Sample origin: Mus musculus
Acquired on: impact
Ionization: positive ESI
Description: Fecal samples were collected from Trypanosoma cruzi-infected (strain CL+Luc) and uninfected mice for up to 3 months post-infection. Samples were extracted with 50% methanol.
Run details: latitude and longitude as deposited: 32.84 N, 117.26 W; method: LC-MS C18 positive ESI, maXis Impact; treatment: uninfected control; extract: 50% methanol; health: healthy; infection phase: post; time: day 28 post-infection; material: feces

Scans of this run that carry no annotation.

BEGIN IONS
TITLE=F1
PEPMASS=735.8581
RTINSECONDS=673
424.278 39
447.294 41
453.294 42
467.307 57
511.332 41
687.136 74
732.978 57
733.233 74
733.486 100
733.736 54
END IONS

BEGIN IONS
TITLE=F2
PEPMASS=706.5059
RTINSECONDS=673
686.802 100
687.135 95
687.472 62
687.811 28
688.145 11
702.979 12
703.225 22
703.477 23
703.726 14
703.973 8
END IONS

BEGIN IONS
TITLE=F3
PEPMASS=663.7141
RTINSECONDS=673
380.234 44
410.260 53
475.313 58
620.410 50
621.409 51
644.701 46
660.192 100
660.440 62
660.695 60
661.419 82
END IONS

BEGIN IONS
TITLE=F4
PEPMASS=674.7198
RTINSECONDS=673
108.087 61
117.095 82
313.197 61
389.253 69
409.270 60
438.295 70
467.308 100
496.328 64
505.332 87
525.351 61
END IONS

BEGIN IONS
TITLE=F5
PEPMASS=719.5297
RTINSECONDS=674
402.259 42
438.287 43
447.294 44
460.299 42
467.307 43
547.360 40
716.146 65
716.489 100
716.829 48
717.157 40
END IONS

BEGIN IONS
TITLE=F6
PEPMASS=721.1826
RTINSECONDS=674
117.094 76
380.249 76
409.263 97
431.281 91
433.278 79
447.295 100
489.320 70
496.331 84
621.414 72
679.454 83
END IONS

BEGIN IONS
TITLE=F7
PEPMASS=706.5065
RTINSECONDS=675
389.251 13
438.286 15
686.802 100
687.136 87
687.472 49
687.803 22
702.976 28
703.220 57
703.477 38
703.725 23
END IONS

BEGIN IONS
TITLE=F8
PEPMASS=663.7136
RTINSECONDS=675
117.094 49
403.264 44
468.294 34
497.826 42
519.331 37
527.329 36
660.193 100
660.429 61
660.683 34
661.423 49
END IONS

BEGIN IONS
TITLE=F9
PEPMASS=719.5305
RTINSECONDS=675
438.287 100
447.288 74
460.303 96
467.306 88
489.321 98
496.332 83
518.343 91
716.485 91
716.828 74
717.489 73
END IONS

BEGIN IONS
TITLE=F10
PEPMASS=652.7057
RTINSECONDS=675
391.236 59
417.765 63
446.289 61
454.284 57
482.321 53
548.363 63
637.404 52
649.178 80
649.429 100
650.412 68
END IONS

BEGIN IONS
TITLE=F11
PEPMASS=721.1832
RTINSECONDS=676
117.094 78
389.252 66
402.261 97
409.268 67
431.279 97
460.302 100
467.309 87
489.320 86
496.333 78
END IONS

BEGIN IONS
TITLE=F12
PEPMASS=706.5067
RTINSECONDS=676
380.245 37
409.270 39
438.289 40
447.292 44
686.803 100
687.137 85
687.474 62
703.222 50
703.475 60
703.726 38
END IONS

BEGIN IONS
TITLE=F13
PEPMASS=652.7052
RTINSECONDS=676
157.124 30
439.279 33
482.319 37
505.323 26
569.373 33
570.372 34
649.178 67
649.423 100
649.679 25
649.935 30
END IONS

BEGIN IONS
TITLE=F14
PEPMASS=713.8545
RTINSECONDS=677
402.263 25
431.280 24
438.289 26
460.305 27
467.309 32
489.320 25
710.972 55
711.221 86
711.472 100
711.725 41
END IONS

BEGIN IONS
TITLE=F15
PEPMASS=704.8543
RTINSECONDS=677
438.290 44
467.310 40
496.330 36
686.802 42
687.136 34
701.478 54
701.812 100
702.145 54
702.976 56
703.224 73
END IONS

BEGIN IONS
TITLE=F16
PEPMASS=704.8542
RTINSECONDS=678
409.268 70
438.290 77
447.291 57
467.310 64
496.330 63
701.478 68
701.814 100
702.148 62
702.975 65
703.227 95
END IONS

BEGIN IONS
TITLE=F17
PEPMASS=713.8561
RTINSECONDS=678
402.261 20
409.269 21
438.287 21
460.300 29
467.308 23
489.321 17
710.971 49
711.225 78
711.472 100
711.727 41
END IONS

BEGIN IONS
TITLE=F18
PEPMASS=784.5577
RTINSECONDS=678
468.286 49
496.329 51
706.146 97
706.483 88
706.817 48
707.156 58
720.821 70
721.162 100
735.827 58
769.850 57
END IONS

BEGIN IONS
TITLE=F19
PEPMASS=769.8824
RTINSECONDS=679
117.093 33
409.266 27
417.266 32
706.153 64
706.480 90
706.822 46
720.822 83
721.161 100
721.494 79
721.833 32
END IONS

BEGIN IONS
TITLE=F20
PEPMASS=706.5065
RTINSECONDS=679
389.252 65
409.268 97
438.289 100
447.293 97
467.308 84
496.328 66
525.352 80
563.375 68
621.415 80
679.460 78
END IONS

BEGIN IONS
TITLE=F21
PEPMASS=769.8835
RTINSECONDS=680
467.301 33
475.302 44
496.336 33
706.150 73
706.484 57
706.817 45
720.825 100
721.165 95
721.488 53
721.826 50
END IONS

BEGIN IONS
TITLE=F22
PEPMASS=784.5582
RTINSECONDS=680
468.303 33
526.850 37
706.149 84
706.482 100
706.816 55
720.827 55
721.158 83
736.175 42
769.516 53
769.861 39
END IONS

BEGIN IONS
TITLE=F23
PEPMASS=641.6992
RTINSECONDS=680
371.242 76
388.247 100
424.272 74
446.294 73
453.302 72
540.350 88
638.174 82
END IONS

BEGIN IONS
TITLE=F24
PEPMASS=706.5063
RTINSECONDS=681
380.249 54
389.250 62
409.267 88
438.288 97
447.295 89
467.308 100
496.331 94
525.350 63
621.417 60
679.460 70
END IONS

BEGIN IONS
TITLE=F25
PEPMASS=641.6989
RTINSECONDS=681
216.924 94
489.322 93
497.334 87
512.327 76
639.406 100
END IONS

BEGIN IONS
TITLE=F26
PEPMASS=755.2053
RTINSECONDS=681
409.272 19
467.309 12
540.353 13
706.146 48
706.485 100
706.818 74
707.156 32
735.497 23
735.832 22
736.175 26
END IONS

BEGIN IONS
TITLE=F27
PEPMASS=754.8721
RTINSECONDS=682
380.243 12
447.294 11
453.297 14
706.150 63
706.483 100
706.816 69
707.158 29
735.507 16
736.167 11
751.518 11
END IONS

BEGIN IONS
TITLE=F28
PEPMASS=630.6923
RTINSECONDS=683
117.096 78
226.952 87
533.344 70
627.435 83
628.755 83
629.085 100
END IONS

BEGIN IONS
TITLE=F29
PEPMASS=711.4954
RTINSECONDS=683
409.266 10
438.284 9
460.301 10
467.309 9
707.156 17
707.487 27
707.821 100
708.155 55
708.492 15
709.735 9
END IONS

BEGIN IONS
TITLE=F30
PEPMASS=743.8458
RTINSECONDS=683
706.483 18
720.827 83
721.159 100
721.494 57
721.826 37
740.171 44
740.508 80
740.839 57
741.176 37
741.508 16
END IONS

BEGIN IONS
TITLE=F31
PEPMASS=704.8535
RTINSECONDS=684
409.267 75
438.289 97
447.292 77
467.307 100
496.330 96
505.333 72
525.352 59
563.373 64
679.455 79
703.226 63
END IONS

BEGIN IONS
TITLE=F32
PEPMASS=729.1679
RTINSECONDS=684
706.149 82
706.484 100
706.817 66
707.152 34
707.485 14
707.825 4
725.496 7
725.832 13
726.163 8
726.498 4
END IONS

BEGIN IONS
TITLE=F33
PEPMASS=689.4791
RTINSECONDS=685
108.088 7
117.094 7
157.128 5
233.177 6
447.292 7
686.195 6
686.805 66
687.138 100
687.469 57
687.806 24
END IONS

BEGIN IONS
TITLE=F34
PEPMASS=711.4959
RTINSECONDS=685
409.263 6
438.289 9
686.794 6
706.815 9
707.159 17
707.489 31
707.821 100
708.156 63
708.486 18
709.740 7
END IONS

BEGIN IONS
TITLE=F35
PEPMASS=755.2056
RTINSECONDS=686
389.255 27
438.290 30
453.293 39
467.313 31
482.314 26
496.329 35
706.153 92
706.485 86
706.820 100
707.151 42
END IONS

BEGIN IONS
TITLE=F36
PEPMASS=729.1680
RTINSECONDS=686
706.149 84
706.485 100
706.819 67
707.153 36
707.489 12
707.823 4
725.497 19
725.831 24
726.165 18
726.494 6
END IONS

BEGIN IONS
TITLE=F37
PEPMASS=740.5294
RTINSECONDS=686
132.106 17
447.292 15
467.313 20
496.326 14
621.418 15
720.824 72
721.162 100
721.495 29
721.828 29
736.992 14
END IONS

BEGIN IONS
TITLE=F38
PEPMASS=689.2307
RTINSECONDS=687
108.090 10
175.136 11
226.952 9
670.198 9
670.457 11
685.698 10
685.955 13
686.801 100
687.139 90
687.471 69
END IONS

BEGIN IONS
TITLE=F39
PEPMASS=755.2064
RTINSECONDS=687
424.272 21
482.316 32
496.329 23
511.331 38
679.459 21
706.147 67
706.484 100
706.819 72
707.159 31
737.497 26
END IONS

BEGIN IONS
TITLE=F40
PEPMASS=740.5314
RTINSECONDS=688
132.103 34
409.270 20
438.289 24
467.311 24
720.829 84
721.158 100
721.496 46
722.237 22
736.992 21
737.488 27
END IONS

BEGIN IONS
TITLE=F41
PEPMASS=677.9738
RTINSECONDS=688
352.224 28
525.343 35
526.348 32
674.447 69
674.703 91
674.952 100
675.199 53
675.472 45
676.197 25
676.466 37
END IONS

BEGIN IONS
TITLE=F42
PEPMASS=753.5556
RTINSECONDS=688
453.296 19
482.317 16
505.336 16
679.459 18
706.148 60
706.487 100
706.818 43
707.154 29
750.502 25
750.763 24
END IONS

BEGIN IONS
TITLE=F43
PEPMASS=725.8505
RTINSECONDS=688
706.150 83
706.483 100
706.818 56
707.155 26
707.487 11
707.821 4
722.166 8
722.230 7
722.488 10
722.725 3
END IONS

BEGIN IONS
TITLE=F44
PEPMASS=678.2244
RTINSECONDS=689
378.246 44
475.797 44
562.372 41
657.441 48
663.447 43
663.681 50
674.702 63
674.955 76
675.196 100
675.462 59
END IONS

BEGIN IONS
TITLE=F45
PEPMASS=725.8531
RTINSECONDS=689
496.332 4
706.151 96
706.482 100
706.819 57
707.151 33
707.489 13
722.163 8
722.229 7
722.480 9
722.727 6
END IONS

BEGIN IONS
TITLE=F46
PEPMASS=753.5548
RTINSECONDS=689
424.276 28
438.293 45
453.294 26
482.320 29
706.145 66
706.482 100
706.818 40
737.496 31
750.497 37
750.998 29
END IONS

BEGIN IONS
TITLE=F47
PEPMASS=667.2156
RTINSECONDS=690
226.954 34
519.837 16
652.430 15
652.679 23
663.444 20
663.684 66
663.940 100
664.193 71
664.426 20
665.450 21
END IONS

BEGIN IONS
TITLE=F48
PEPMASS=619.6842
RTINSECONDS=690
216.926 41
409.271 47
617.406 55
617.439 100
END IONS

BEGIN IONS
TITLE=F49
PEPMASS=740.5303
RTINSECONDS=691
389.253 52
402.257 51
431.281 47
438.289 55
460.299 51
460.804 48
467.312 81
721.167 51
736.993 90
737.489 100
END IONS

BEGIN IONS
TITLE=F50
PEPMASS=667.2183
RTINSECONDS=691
226.956 44
446.286 39
475.306 53
555.361 35
663.430 40
663.684 71
663.940 100
664.187 48
664.280 32
664.443 73
END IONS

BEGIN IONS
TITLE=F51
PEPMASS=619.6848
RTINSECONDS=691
170.033 77
216.924 44
617.361 69
617.421 100
END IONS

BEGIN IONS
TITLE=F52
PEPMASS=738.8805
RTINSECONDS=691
402.260 27
431.280 24
467.312 27
735.498 32
735.832 29
736.169 24
736.491 38
736.742 84
736.990 100
737.243 43
END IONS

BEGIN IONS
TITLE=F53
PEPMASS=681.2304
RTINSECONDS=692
666.944 3
667.191 5
667.449 4
677.950 57
678.201 100
678.452 84
678.703 47
678.954 22
679.203 7
679.463 5
END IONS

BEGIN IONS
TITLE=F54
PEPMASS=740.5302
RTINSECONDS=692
409.265 48
431.283 47
438.290 58
467.305 54
489.322 53
489.829 45
736.735 45
736.991 99
737.243 72
737.490 100
END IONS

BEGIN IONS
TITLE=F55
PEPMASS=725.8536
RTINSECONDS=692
409.268 17
438.289 14
467.310 16
496.331 13
525.350 11
706.149 85
706.484 100
706.819 61
707.151 27
722.483 11
END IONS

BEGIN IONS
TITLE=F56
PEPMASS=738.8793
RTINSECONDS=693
402.261 27
467.310 31
489.320 29
496.328 29
518.343 28
547.361 27
736.490 95
736.739 82
736.990 100
737.236 73
END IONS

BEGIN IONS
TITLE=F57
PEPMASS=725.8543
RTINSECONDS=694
380.246 30
409.267 27
438.287 42
447.294 34
467.308 50
467.813 33
496.331 32
706.150 92
706.481 100
706.820 68
END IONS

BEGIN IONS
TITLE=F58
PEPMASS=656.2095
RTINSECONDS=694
432.274 30
447.291 30
453.790 35
461.292 39
620.417 33
652.687 100
652.942 97
653.180 66
653.435 56
654.104 35
END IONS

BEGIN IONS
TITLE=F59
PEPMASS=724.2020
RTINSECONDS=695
409.269 35
438.288 37
467.313 52
679.463 35
706.154 61
706.485 36
720.824 56
721.160 100
721.492 60
721.822 32
END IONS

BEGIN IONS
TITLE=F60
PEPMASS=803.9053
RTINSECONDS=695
99.085 40
497.320 38
725.504 100
725.833 95
726.164 48
740.181 86
740.505 52
740.837 50
741.171 44
755.191 68
END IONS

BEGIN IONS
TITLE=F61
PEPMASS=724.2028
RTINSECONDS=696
409.267 54
438.287 70
467.309 92
496.330 53
525.349 57
679.454 59
706.149 60
720.827 51
721.162 100
721.490 83
END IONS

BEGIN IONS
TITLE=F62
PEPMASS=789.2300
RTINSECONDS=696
380.247 15
695.456 15
725.491 53
725.831 58
726.164 35
726.500 17
740.170 54
740.501 100
740.840 39
741.183 21
END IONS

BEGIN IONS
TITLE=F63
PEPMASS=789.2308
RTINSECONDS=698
409.261 23
496.325 23
725.498 82
725.830 67
726.162 32
740.174 59
740.507 100
740.837 69
741.508 23
769.862 26
END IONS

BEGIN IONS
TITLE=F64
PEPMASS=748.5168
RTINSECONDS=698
725.498 81
725.832 100
726.164 69
726.503 30
726.832 11
727.174 6
745.171 3
745.500 5
745.844 4
746.164 3
END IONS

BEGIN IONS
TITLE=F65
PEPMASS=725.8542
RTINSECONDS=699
380.247 60
409.267 78
438.287 84
447.294 60
467.311 100
496.328 70
505.334 53
525.352 59
554.374 59
679.461 60
END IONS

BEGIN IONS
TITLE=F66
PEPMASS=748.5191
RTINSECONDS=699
725.497 100
725.723 2
725.832 98
726.165 73
726.502 32
726.835 13
727.175 5
744.846 4
745.180 4
745.498 5
END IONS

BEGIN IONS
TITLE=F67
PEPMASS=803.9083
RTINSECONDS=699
226.953 31
725.496 49
725.834 100
726.166 90
726.497 57
726.834 27
740.177 29
740.509 37
740.845 33
788.868 33
END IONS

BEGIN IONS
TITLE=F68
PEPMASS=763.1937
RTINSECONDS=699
132.104 10
740.173 78
740.509 100
740.841 59
741.175 44
741.512 15
759.515 16
759.857 25
760.186 15
760.526 9
END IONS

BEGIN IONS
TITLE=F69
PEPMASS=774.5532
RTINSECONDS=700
226.953 12
482.318 12
725.500 60
725.833 100
726.163 67
726.499 30
726.833 22
754.851 25
755.172 13
755.534 12
END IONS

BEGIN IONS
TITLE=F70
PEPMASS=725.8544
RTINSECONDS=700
380.246 55
389.251 47
409.267 59
438.289 84
447.294 55
467.310 100
496.329 72
525.351 42
621.417 49
679.458 55
END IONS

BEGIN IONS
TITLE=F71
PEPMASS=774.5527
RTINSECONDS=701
186.127 13
438.292 14
453.302 12
482.824 10
725.498 76
725.834 100
726.161 65
726.507 19
755.181 21
755.524 12
END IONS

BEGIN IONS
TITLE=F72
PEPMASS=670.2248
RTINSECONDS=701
655.941 5
656.190 5
656.435 6
666.944 49
667.197 100
667.446 77
667.697 38
667.948 22
668.199 11
668.445 5
END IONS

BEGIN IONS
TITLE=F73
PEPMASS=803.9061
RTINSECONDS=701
467.304 26
496.341 29
725.502 93
725.825 100
726.158 77
726.506 51
740.502 74
774.190 46
775.200 39
789.200 47
END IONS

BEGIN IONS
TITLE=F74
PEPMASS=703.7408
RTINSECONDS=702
158.968 34
226.954 35
438.282 31
700.171 45
700.222 70
700.466 100
700.716 65
700.970 42
701.474 36
701.823 29
END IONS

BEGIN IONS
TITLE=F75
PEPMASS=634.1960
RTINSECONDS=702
158.969 37
226.953 100
630.662 69
630.934 48
631.175 41
631.405 62
END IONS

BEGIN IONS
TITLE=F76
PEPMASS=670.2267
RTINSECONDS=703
655.945 5
656.193 8
656.436 3
666.946 45
667.195 100
667.272 3
667.447 81
667.696 42
667.949 15
668.193 7
END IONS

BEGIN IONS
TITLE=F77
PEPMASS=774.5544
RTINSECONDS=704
366.234 14
395.254 13
409.269 13
467.307 18
725.498 100
725.834 98
726.168 74
726.497 41
726.824 13
773.013 16
END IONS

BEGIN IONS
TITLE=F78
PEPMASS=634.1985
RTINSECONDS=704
158.967 89
226.953 100
631.445 50
END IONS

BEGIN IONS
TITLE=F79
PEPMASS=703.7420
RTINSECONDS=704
226.949 41
667.203 30
670.454 51
689.209 36
700.212 100
700.473 72
701.469 86
701.806 37
702.143 30
END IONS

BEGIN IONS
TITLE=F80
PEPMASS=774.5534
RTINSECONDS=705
409.266 18
424.276 18
438.291 18
453.290 15
482.318 13
725.498 100
725.828 93
726.163 56
726.504 26
773.038 16
END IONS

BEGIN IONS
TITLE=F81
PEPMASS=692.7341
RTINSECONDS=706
226.946 33
656.693 35
677.953 75
678.195 37
678.448 43
678.705 50
689.206 100
689.464 87
689.709 55
END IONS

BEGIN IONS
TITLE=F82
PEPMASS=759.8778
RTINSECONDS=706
132.106 19
226.952 17
431.279 17
467.311 22
496.332 16
679.448 19
740.167 67
740.507 100
740.844 81
741.179 31
END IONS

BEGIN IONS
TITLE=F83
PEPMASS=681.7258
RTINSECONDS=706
645.179 12
666.949 14
667.203 26
667.444 19
677.956 13
678.198 100
678.450 99
678.705 59
678.962 35
679.454 28
END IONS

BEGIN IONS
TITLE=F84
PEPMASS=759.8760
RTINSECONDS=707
117.094 40
132.106 38
409.266 35
467.318 38
467.807 28
679.464 28
737.501 35
740.174 72
740.511 100
740.843 40
END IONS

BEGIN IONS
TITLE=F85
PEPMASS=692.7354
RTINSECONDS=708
226.953 57
655.935 70
656.190 73
656.441 63
678.214 61
678.451 58
688.943 57
689.200 100
689.462 96
689.720 56
END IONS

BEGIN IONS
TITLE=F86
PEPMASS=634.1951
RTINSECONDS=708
90.980 45
158.966 81
226.952 100
446.293 41
631.475 43
632.435 44
END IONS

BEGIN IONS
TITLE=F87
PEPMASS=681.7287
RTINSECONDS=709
644.930 18
667.445 31
667.703 21
677.952 39
678.204 85
678.455 100
678.709 70
678.949 46
679.456 36
END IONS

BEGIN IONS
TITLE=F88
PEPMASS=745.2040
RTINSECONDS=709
467.310 5
496.334 4
725.500 99
725.743 6
725.833 100
726.165 58
726.499 23
726.832 11
727.165 4
741.503 8
END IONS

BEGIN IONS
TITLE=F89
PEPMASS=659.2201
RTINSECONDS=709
226.954 4
644.939 4
645.175 4
645.427 4
655.933 44
656.188 100
656.438 72
656.689 46
656.943 16
657.188 11
END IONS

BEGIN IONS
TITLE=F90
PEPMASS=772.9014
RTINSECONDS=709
453.295 26
496.830 31
540.362 25
725.500 100
725.829 80
726.170 89
726.497 42
745.180 24
769.203 24
769.518 29
END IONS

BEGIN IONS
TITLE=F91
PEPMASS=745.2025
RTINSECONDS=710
438.292 5
496.326 5
725.499 100
725.740 5
725.832 96
726.166 58
726.503 31
726.833 11
741.508 8
743.507 6
END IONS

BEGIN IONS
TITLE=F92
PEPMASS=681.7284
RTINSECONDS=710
667.203 29
677.193 26
678.197 60
678.440 74
678.701 44
679.454 100
END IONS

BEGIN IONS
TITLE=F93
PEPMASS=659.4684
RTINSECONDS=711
644.939 5
645.188 5
645.440 5
655.939 46
656.192 100
656.441 72
656.689 60
656.941 19
657.193 7
657.434 9
END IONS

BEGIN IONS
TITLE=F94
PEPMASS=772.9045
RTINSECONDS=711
157.124 34
409.273 32
424.278 33
725.496 86
725.829 100
726.173 73
726.494 61
744.844 39
745.178 36
769.537 38
END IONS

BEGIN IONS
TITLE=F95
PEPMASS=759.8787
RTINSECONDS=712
380.248 63
389.252 57
409.266 64
431.281 64
438.287 63
460.301 63
467.313 63
489.326 100
518.341 78
679.456 61
END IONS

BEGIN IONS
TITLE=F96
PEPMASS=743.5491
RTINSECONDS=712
725.500 63
725.835 56
726.166 29
739.990 28
740.176 62
740.240 25
740.504 100
740.740 22
740.843 50
741.178 28
END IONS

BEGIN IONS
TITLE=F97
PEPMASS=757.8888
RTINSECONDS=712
186.126 58
373.238 66
409.768 62
525.359 65
726.165 65
737.493 73
754.267 79
754.505 100
754.846 63
755.510 85
END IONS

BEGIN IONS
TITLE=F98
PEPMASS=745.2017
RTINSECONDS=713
380.246 28
409.267 33
438.286 33
467.307 41
496.327 29
525.348 30
725.498 100
725.828 87
726.168 65
737.499 28
END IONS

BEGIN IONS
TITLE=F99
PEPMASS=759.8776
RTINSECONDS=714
117.092 65
186.127 69
402.257 65
433.278 80
438.285 76
447.295 70
460.300 100
467.310 76
489.321 84
679.457 71
END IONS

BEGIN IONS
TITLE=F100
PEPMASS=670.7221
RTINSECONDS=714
176.067 41
226.952 37
584.383 31
634.419 35
666.946 34
667.200 100
667.447 59
667.691 45
667.943 37
668.786 53
END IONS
